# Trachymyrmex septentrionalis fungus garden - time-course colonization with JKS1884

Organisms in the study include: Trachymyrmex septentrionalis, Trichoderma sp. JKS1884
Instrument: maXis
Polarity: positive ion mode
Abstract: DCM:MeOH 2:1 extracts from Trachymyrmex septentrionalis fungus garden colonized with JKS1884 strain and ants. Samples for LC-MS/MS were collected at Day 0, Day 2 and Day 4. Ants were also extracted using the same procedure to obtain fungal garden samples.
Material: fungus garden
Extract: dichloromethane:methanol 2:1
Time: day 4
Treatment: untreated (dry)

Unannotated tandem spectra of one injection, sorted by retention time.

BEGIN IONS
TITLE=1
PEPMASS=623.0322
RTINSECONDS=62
204.9765 41
289.9437 80
290.9274 40
291.9408 49
331.9546 107
333.9480 45
351.9602 93
353.9588 50
373.9672 46
393.9714 229
413.9768 145
415.9720 162
455.9874 199
457.9853 52
475.9939 217
477.9896 368
540.0067 999
541.0098 101
558.0179 314
559.0236 48
623.0337 933
END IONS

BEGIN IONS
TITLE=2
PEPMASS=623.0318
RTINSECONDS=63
287.9490 40
289.9431 65
290.9274 42
291.9385 38
331.9546 101
333.9492 41
351.9600 88
353.9553 46
393.9704 223
395.9665 38
413.9769 138
415.9720 147
455.9870 191
457.9828 75
475.9929 197
477.9891 401
478.9859 40
540.0057 934
541.0110 119
558.0154 316
623.0323 999
END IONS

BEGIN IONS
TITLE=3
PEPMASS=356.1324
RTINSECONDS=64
101.0757 54
103.0310 47
105.0734 130
113.0825 52
115.0643 43
116.0760 68
120.0866 134
129.0684 49
130.0648 86
131.0722 45
132.0845 999
133.0541 360
133.0822 75
151.0963 43
167.0651 48
169.1344 75
178.0883 214
179.0916 114
189.0874 43
196.1492 116
197.1307 88
198.1341 63
204.0488 48
214.1566 59
223.0247 57
227.0984 75
292.1156 79
310.1261 132
END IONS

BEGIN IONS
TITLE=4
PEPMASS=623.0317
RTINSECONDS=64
269.9367 47
287.9470 52
289.9430 70
331.9543 129
333.9493 44
351.9601 95
353.9548 45
393.9699 217
413.9745 155
415.9723 128
455.9859 201
457.9814 67
475.9932 240
477.9883 402
478.9867 42
540.0060 999
541.0084 116
558.0167 325
559.0183 45
623.0330 978
END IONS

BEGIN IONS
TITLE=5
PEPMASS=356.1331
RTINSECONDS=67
105.0748 83
116.0769 103
120.0832 41
130.0675 96
131.0674 65
131.1227 53
132.0854 999
133.0537 481
133.0844 74
150.0942 72
169.1339 68
178.0878 260
179.0921 43
197.1328 97
310.1265 137
END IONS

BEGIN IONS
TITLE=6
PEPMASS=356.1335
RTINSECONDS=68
105.0729 82
116.0733 57
120.0847 42
130.0693 104
132.0845 999
133.0537 335
133.0857 47
134.0556 53
150.0940 48
152.1103 55
178.0918 148
196.1461 42
197.1272 85
214.1508 51
292.1176 74
310.1285 65
END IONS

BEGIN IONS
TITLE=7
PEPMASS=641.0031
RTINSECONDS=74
182.0837 93
199.1808 61
203.1507 61
212.0196 91
235.0966 70
282.0936 61
287.1695 80
291.0663 61
295.1755 63
302.0678 61
307.1238 59
325.1251 79
327.6774 82
336.1870 74
357.1453 71
367.2030 59
408.0798 60
431.1491 63
455.9454 73
490.1930 79
540.0037 132
602.0216 999
603.0213 141
622.0287 69
639.1973 72
END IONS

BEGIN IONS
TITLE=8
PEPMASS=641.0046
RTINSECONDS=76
116.0753 165
163.0082 147
166.0863 140
168.0014 114
200.0944 112
232.0819 130
239.0800 111
313.1248 124
326.1115 120
337.0885 126
355.1322 186
412.1046 122
413.1732 144
440.1489 145
442.9479 120
443.1758 114
459.1284 122
469.0727 155
472.1860 132
495.1512 116
499.3291 111
522.9557 134
562.0054 177
597.0353 122
602.0214 999
603.0284 301
603.2296 126
605.2452 136
END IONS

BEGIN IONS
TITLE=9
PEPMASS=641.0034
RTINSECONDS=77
116.0797 89
204.0303 56
223.0469 72
244.1219 51
257.0690 63
298.9710 64
335.1140 51
339.0640 75
359.1046 63
396.1654 55
406.1410 55
427.5210 50
441.0028 57
501.1371 57
505.0735 51
524.2251 58
602.0282 999
603.0226 71
622.0374 87
641.0037 170
END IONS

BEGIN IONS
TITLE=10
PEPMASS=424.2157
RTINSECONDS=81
98.0620 71
116.0763 70
136.0778 290
137.0659 57
148.0594 118
166.0633 63
183.0757 72
183.1488 115
184.1553 83
192.1021 75
195.1259 136
207.0514 74
211.1446 94
212.1042 57
213.1192 217
214.1057 70
214.1360 61
222.0851 60
235.1496 66
242.0720 60
261.0610 79
271.0310 57
279.0580 72
287.1200 57
293.1168 88
310.1736 63
331.2143 143
424.2137 999
END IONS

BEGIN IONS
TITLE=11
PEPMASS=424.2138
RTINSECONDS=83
99.0901 57
109.1066 50
120.0899 56
126.0581 82
136.0845 61
159.0967 60
167.0886 64
168.0736 55
178.0565 53
180.0330 55
183.1477 51
193.1024 74
211.1438 63
213.1273 261
214.1260 109
215.1369 88
224.9889 52
231.1148 67
247.1170 53
266.1093 55
306.1451 79
308.1447 79
310.1734 73
312.1126 54
331.2182 147
379.8707 67
398.8496 53
424.2189 999
END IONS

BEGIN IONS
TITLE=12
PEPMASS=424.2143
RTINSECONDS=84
116.0767 117
126.0543 111
136.0826 171
140.0766 122
141.0642 86
144.1046 111
173.1301 72
180.0652 71
183.1527 67
195.1155 96
196.0970 61
198.1145 60
211.1461 100
213.1225 491
215.1263 78
235.1720 61
239.1381 71
249.1293 74
251.1163 62
278.9438 66
281.1557 71
310.1815 198
313.1891 67
313.2148 62
328.0803 76
357.1215 72
389.1792 65
424.2117 999
END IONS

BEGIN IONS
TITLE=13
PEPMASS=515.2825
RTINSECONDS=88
116.0740 321
141.0731 188
144.0795 131
153.0675 119
157.1364 999
171.0757 380
185.1295 570
186.1333 98
187.1438 154
188.1049 221
195.0777 227
196.0633 496
197.1277 224
198.0860 224
199.0752 191
207.1119 144
213.0935 474
215.1362 120
216.1000 497
230.1224 162
239.0993 118
267.0996 118
268.1302 121
268.1707 223
286.1765 289
312.1585 104
340.1731 107
383.2046 105
END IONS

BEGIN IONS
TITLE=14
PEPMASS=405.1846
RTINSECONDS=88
98.0999 42
99.0826 41
128.0734 189
129.0891 49
132.1052 46
144.0679 45
144.1075 358
148.0670 54
168.0797 42
173.1315 94
177.0769 45
189.1259 44
197.1247 43
201.0950 55
201.1273 42
215.1381 73
216.0960 47
216.1237 77
219.0308 46
244.1215 179
245.1247 49
246.0548 58
246.0990 598
247.1174 50
259.1673 72
262.1287 999
263.1313 65
337.2119 50
END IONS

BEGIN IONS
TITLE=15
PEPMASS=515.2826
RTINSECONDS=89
116.0758 477
125.0760 109
129.0711 205
141.0738 112
144.0802 162
153.0680 108
157.1359 999
171.0821 356
181.0638 216
185.1315 709
186.1325 181
195.0728 149
196.0635 665
197.1302 295
213.0849 263
213.1636 135
215.1464 123
216.1005 648
217.1051 136
230.1269 214
231.0991 112
241.1483 111
268.1636 358
269.1684 130
301.1902 127
311.1674 117
312.1459 121
337.1926 164
END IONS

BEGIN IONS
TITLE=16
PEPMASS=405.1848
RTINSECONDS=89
110.0706 70
116.0762 210
128.0755 394
133.0518 59
136.0730 62
140.0711 55
144.1062 458
145.1079 55
146.0840 118
156.0649 128
185.0679 57
203.1042 53
209.1250 55
221.0933 54
230.1261 68
241.1593 122
244.0722 81
244.1199 281
246.0975 802
247.1063 72
259.1659 84
262.1313 999
263.1335 196
312.0057 58
318.9168 55
343.0858 57
375.0187 86
405.1872 69
END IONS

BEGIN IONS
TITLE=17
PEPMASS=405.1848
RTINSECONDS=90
98.1048 71
100.0821 88
128.0597 67
128.0772 226
129.0716 78
132.0850 57
133.0551 52
144.0684 127
144.1040 548
157.0790 63
164.0370 51
173.1377 69
178.0572 67
179.0673 59
187.1059 51
192.0769 52
206.1176 70
213.1269 98
223.0348 57
243.1708 58
244.1121 134
246.0992 491
247.0940 108
257.0756 55
262.1291 999
263.1325 90
290.0846 54
405.1907 66
END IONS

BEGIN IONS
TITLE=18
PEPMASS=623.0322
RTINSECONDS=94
269.9370 44
287.9479 41
289.9442 74
291.9386 42
331.9535 130
333.9488 45
351.9598 72
353.9554 51
393.9705 233
413.9769 141
415.9726 139
455.9868 213
457.9816 58
475.9923 259
477.9888 396
478.9883 47
540.0058 999
541.0067 113
558.0162 341
623.0324 962
END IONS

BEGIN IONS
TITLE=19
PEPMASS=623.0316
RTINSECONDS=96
287.9478 51
289.9444 67
290.9279 43
291.9387 42
331.9534 115
351.9595 95
353.9558 47
373.9630 42
393.9693 211
395.9647 46
413.9763 152
415.9704 139
455.9873 180
457.9820 56
475.9930 203
477.9885 386
478.9891 46
540.0064 999
541.0090 118
558.0173 334
559.0190 41
623.0313 929
END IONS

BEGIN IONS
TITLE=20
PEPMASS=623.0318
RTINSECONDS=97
287.9486 47
289.9448 56
329.9568 40
331.9522 138
351.9591 86
353.9541 54
373.9634 44
393.9696 235
395.9659 41
413.9759 143
415.9714 137
455.9870 207
457.9835 63
475.9924 207
477.9890 393
478.9897 40
540.0053 995
541.0088 121
558.0172 324
559.0197 43
623.0323 999
END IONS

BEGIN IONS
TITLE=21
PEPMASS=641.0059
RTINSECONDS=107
157.0655 74
160.1225 59
236.1448 81
267.9422 63
268.1327 65
275.1205 81
291.0465 56
319.9965 69
327.0382 61
355.1406 67
356.0743 69
374.2046 78
435.0757 61
435.1412 57
449.7581 62
468.1654 61
538.0139 58
582.0271 79
602.0215 999
602.2643 57
603.0261 147
604.0170 65
605.0305 59
622.0192 60
622.0741 59
623.9513 65
641.0074 103
END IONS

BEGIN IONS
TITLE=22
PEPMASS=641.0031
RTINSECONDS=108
249.1649 131
307.0890 111
309.1301 111
330.1441 97
339.0973 100
369.1406 95
370.1920 92
430.0939 112
433.1286 118
519.9919 118
537.1675 93
578.2433 100
602.0201 999
603.0229 240
640.9971 320
END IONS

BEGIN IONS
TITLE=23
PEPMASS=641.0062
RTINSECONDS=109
116.0730 58
149.9530 55
158.1217 59
230.1091 60
253.0676 58
273.1743 66
274.1077 59
302.1515 56
306.0976 62
308.1433 59
309.9826 76
321.0472 65
360.2330 67
398.0861 58
400.1585 65
424.0873 57
453.9733 60
455.9815 78
509.0509 55
519.9900 68
538.0070 55
540.0002 112
545.1465 59
582.0131 62
601.9561 60
602.0197 999
603.0292 144
617.9547 58
END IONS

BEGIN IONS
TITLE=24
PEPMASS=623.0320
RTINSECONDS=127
269.9374 42
287.9475 48
289.9432 69
290.9274 44
331.9531 120
351.9583 81
353.9542 52
393.9699 223
413.9762 133
415.9713 148
455.9873 186
457.9806 57
475.9929 206
477.9882 365
478.9853 46
540.0060 999
541.0085 115
558.0156 347
623.0319 968
END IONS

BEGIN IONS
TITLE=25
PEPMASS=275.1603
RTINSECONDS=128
97.0717 84
107.0849 66
116.0752 999
117.0745 100
120.0836 64
136.0745 57
141.0578 58
146.1241 91
147.0578 59
153.1024 96
159.0860 56
165.0180 119
165.0705 65
167.0970 55
175.1295 61
178.0878 65
182.0469 76
189.0804 57
196.1425 84
202.9511 88
215.0251 69
215.0675 67
228.9827 57
231.0999 57
END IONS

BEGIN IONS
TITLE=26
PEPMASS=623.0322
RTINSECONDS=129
125.9962 41
269.9378 49
287.9474 51
289.9454 65
290.9288 43
331.9531 131
351.9584 91
353.9549 55
393.9701 237
395.9649 44
413.9776 134
415.9708 146
455.9862 192
457.9832 63
475.9933 245
477.9883 413
540.0058 999
541.0084 122
558.0168 336
559.0181 43
623.0317 976
END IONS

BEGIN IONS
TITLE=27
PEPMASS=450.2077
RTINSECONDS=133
102.0570 81
113.0411 66
115.0420 157
116.0773 108
130.0739 64
133.0537 297
142.0527 217
144.1018 142
145.0522 65
181.1001 65
181.1319 162
190.0735 95
197.1258 63
198.1139 78
209.1040 111
209.1312 999
210.1303 81
237.1219 85
244.0617 70
255.1318 206
256.0854 204
257.0561 85
291.1180 81
300.1534 253
380.1484 63
415.1749 137
432.1980 228
450.2054 73
END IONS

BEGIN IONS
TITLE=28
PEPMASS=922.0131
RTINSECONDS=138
141.0676 29
159.0884 27
172.0350 29
214.1500 31
216.1025 30
247.1237 29
301.0704 291
302.2039 39
303.0669 40
305.1313 67
307.1564 26
375.0499 31
385.0240 26
435.1312 28
469.4081 29
480.2446 29
502.0586 35
506.0722 26
581.1796 26
609.1702 35
620.5654 35
644.0104 34
677.9725 28
742.1734 26
790.0070 30
831.1595 26
877.7790 27
922.0135 999
END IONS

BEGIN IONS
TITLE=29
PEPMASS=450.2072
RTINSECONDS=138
98.0655 113
98.1027 66
124.0427 84
132.1046 59
133.0519 550
136.0768 49
141.0702 44
142.0531 124
144.1043 796
145.1080 45
161.0504 58
181.1316 152
190.0738 116
208.0866 69
209.1303 999
210.1339 87
227.1426 84
237.1257 142
254.1442 41
255.1338 492
256.0811 390
256.1369 110
257.0816 69
282.1480 53
291.1152 40
300.1549 244
415.1685 301
432.1968 194
END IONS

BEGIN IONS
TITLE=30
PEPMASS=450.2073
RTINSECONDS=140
96.0502 96
98.0673 94
114.0596 64
116.0773 78
124.0453 131
132.1061 88
133.0531 737
141.0725 57
142.0534 190
144.1043 833
180.0802 65
181.1361 245
190.0720 139
191.1155 57
198.1107 135
209.1300 999
210.1333 147
237.1204 156
254.1556 64
255.1348 546
256.0819 482
257.0894 60
300.1521 246
355.1459 53
415.1736 175
416.1630 56
432.1888 260
433.2074 54
END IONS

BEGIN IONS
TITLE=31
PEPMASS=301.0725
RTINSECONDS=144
98.1041 262
118.0746 89
119.0908 68
120.0874 59
129.1129 63
130.0842 84
132.1070 67
141.1051 93
142.0629 77
143.1224 289
144.1055 999
149.0992 117
153.0465 58
173.0987 58
181.0993 60
185.1335 120
189.1250 67
191.1078 108
197.1060 61
200.1564 99
205.1256 109
207.0880 62
213.0263 59
216.0653 93
251.1076 73
258.1465 62
266.1501 59
299.0950 62
END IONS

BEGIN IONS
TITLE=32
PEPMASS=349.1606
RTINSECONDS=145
102.0576 128
116.0372 76
130.0554 55
133.0498 46
143.1189 43
154.0523 61
162.0784 323
178.0548 70
184.1186 52
185.1319 52
188.1099 57
190.0731 999
191.0782 74
202.1250 42
206.0483 48
207.0635 51
207.1157 68
213.1241 46
231.1198 44
END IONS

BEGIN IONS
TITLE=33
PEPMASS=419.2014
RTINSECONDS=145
119.0857 47
128.0753 107
133.0520 900
134.0571 80
144.1053 226
156.0742 45
158.1453 43
161.0926 65
171.0739 44
173.1352 49
182.1046 77
185.0929 54
201.1228 75
208.0648 46
209.1324 48
216.0881 69
224.0563 75
240.0941 59
240.1203 58
258.1349 485
259.1291 48
276.1061 83
276.1454 999
277.1543 49
391.1601 48
END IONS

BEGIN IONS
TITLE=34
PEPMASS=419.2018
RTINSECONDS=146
116.0741 83
128.0731 123
130.0904 45
133.0530 890
134.0522 100
143.1166 47
144.1052 421
145.1090 66
146.0838 71
157.1028 55
169.1387 54
173.0795 46
176.1190 46
185.0950 130
187.1060 46
191.1186 51
196.0639 54
208.0590 165
209.1256 45
213.0778 61
217.1278 95
230.1367 49
234.1492 47
240.1187 51
258.1344 406
259.1374 72
276.1436 999
277.1464 186
END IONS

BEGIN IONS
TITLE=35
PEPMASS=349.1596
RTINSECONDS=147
96.0549 82
96.0874 72
102.0599 75
119.0796 78
120.0869 73
126.0579 98
132.1036 91
143.0911 81
143.1206 208
156.1053 99
159.0868 72
162.0914 117
163.0789 125
173.0680 87
175.1164 72
178.0511 177
187.1123 137
188.1145 78
190.0715 999
191.0740 184
206.0164 62
206.0454 86
208.0572 115
213.1232 64
242.1125 68
271.1747 65
273.0888 72
297.0868 62
END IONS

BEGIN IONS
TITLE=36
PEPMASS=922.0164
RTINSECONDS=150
183.1543 43
213.1202 88
216.1015 49
287.1353 53
301.0288 46
301.0725 999
302.0728 76
386.1811 41
564.3329 43
571.1132 48
622.0402 44
643.9859 45
711.8500 41
922.0189 988
END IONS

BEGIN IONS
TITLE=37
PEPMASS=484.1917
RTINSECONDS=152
96.0520 69
129.0695 90
132.0833 551
133.0510 485
136.0752 119
142.0548 117
169.1369 83
178.0881 999
179.0914 135
182.0936 128
190.0675 74
196.0595 116
197.1274 104
207.1011 71
213.1205 128
214.1282 186
215.1168 176
233.0980 80
243.1131 475
256.0817 173
258.1450 75
276.1462 147
277.1154 69
277.1490 90
289.1173 230
301.0876 123
334.1375 244
449.1545 138
END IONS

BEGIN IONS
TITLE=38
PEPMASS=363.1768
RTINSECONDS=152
112.0459 194
113.0737 139
116.0747 187
120.0838 372
128.0737 131
130.0542 506
132.0850 218
136.0787 115
140.0747 181
144.0713 211
153.0750 112
156.0677 278
160.1182 108
174.0724 158
176.0922 381
177.0932 110
178.0869 454
186.0775 475
188.0950 228
192.1050 108
199.1080 115
204.0881 999
205.0894 227
206.1066 146
219.1464 139
230.1031 123
243.1176 161
301.0720 222
END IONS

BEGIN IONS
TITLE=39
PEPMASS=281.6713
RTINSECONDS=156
108.0492 109
110.0765 361
111.0770 85
116.0741 170
117.0785 78
120.0847 615
121.0896 154
124.0909 152
144.1013 87
156.0102 142
164.1208 109
166.0673 210
167.0684 112
175.0813 97
183.1146 86
204.0458 345
205.0494 108
209.1417 112
213.1144 119
220.1096 379
223.1524 105
233.1391 136
237.1010 82
237.1338 999
238.1372 178
251.1482 107
261.1372 185
279.0944 102
END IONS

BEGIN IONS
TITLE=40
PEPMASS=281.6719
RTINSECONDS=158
95.0925 87
107.0949 87
110.0770 222
116.0760 339
119.0773 84
120.0849 463
121.0883 85
138.0710 127
143.1188 86
147.1174 127
156.0192 140
159.1236 80
166.0639 664
175.1179 180
183.1210 166
201.1272 79
205.0499 193
209.1418 251
213.1283 111
220.1104 266
225.0971 90
233.1370 245
237.1341 999
238.1401 217
261.1352 249
263.1269 93
279.1205 92
279.1442 138
END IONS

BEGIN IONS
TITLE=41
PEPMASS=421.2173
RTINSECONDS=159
98.1034 159
103.0443 63
133.0530 999
134.0550 40
144.1044 428
145.1071 63
149.0782 41
161.0468 52
187.1080 53
216.1269 45
224.0561 48
230.1376 50
237.1267 44
243.1757 45
244.1190 57
258.1324 227
262.1305 318
263.1276 45
276.1440 772
277.1481 124
383.1441 47
END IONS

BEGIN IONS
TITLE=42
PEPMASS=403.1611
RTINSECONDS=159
144.1032 52
158.1212 41
166.0504 46
178.0516 44
181.1360 45
209.1311 95
220.0979 999
221.1009 121
224.0568 170
END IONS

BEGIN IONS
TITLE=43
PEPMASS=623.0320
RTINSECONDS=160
125.9958 40
269.9360 52
287.9479 51
289.9429 82
290.9282 43
331.9535 107
351.9597 89
353.9563 48
393.9703 241
395.9643 52
413.9767 154
415.9724 134
455.9862 204
457.9828 61
475.9934 216
477.9890 409
478.9856 53
540.0059 999
541.0068 130
558.0170 329
559.0182 51
623.0326 887
END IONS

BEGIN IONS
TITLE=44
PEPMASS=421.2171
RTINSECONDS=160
98.1020 107
133.0532 944
134.0575 84
136.0789 71
141.1052 51
144.1058 585
145.1087 71
187.1104 58
209.1311 89
216.1231 44
224.0587 127
230.1382 48
244.1221 94
258.1330 242
262.1287 672
263.1303 84
276.1444 999
277.1475 121
421.2159 47
END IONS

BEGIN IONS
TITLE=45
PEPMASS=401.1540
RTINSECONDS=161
98.0642 131
98.1039 168
130.0709 70
142.0550 113
143.0869 92
144.1046 805
145.1050 133
161.0988 71
171.1166 113
181.1346 231
185.0923 71
187.1478 88
192.0682 322
195.0799 76
196.0626 121
199.1820 141
208.1018 78
209.1287 660
210.1331 149
211.1497 77
213.1229 178
220.0972 687
221.1101 104
224.0571 999
231.0962 86
237.1267 142
242.0686 169
383.1392 178
END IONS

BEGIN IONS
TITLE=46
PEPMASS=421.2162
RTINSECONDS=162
98.1024 89
115.0431 43
133.0531 783
134.0608 43
144.1050 558
187.1109 44
220.0979 45
240.1245 41
243.1699 51
244.1180 105
258.1341 215
262.1292 999
263.1334 89
276.1446 666
277.1465 71
421.2117 53
END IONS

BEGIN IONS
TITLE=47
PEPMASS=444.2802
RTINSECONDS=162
104.0773 166
136.0792 122
143.1192 190
157.1387 141
158.1204 999
159.0961 180
159.1254 128
161.0959 348
171.1160 633
175.1087 174
179.0904 171
197.1335 128
198.0918 213
199.0969 445
199.1821 519
200.1022 155
201.1292 137
228.1394 202
247.1199 163
260.1572 127
274.1798 138
296.1122 150
297.1100 135
298.1204 153
331.1989 128
344.1311 121
358.1817 297
359.1972 120
END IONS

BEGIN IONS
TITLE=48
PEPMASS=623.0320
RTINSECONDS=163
287.9475 45
289.9420 59
290.9259 41
291.9378 47
331.9528 135
333.9488 42
351.9594 89
353.9542 43
373.9649 43
393.9687 222
413.9746 154
415.9706 159
455.9857 177
457.9814 64
475.9927 224
477.9881 401
478.9867 46
540.0049 999
541.0073 114
558.0162 347
623.0314 912
END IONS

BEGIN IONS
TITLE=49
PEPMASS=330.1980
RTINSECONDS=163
110.0757 234
116.0747 243
129.1071 56
138.0688 75
166.0626 359
169.1357 47
171.1509 165
173.1324 153
174.0735 49
195.1157 56
201.1252 73
209.1403 90
213.1244 123
218.1172 52
220.1084 170
221.1103 74
223.1525 78
228.1293 57
231.1651 56
233.1414 263
234.1446 48
237.1351 999
238.1413 133
251.1498 179
261.1348 554
262.1387 74
279.1468 285
310.1753 48
END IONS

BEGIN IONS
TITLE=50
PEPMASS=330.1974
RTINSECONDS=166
110.0763 402
111.0812 47
116.0747 284
138.0708 143
166.0640 479
167.0656 75
167.1229 54
171.1512 307
173.1308 282
176.1202 53
178.1390 51
185.1667 136
199.1463 82
201.1275 49
209.1405 114
213.1244 251
220.1090 202
223.1571 87
233.1383 285
234.1440 51
237.1361 999
238.1398 162
251.1507 149
261.1356 617
262.1377 170
279.1445 341
280.1454 69
287.1868 65
END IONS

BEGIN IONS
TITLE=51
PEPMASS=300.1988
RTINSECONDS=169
123.1207 56
142.0903 68
144.1046 999
202.1061 248
216.1223 208
217.1286 51
227.1400 75
245.1535 146
END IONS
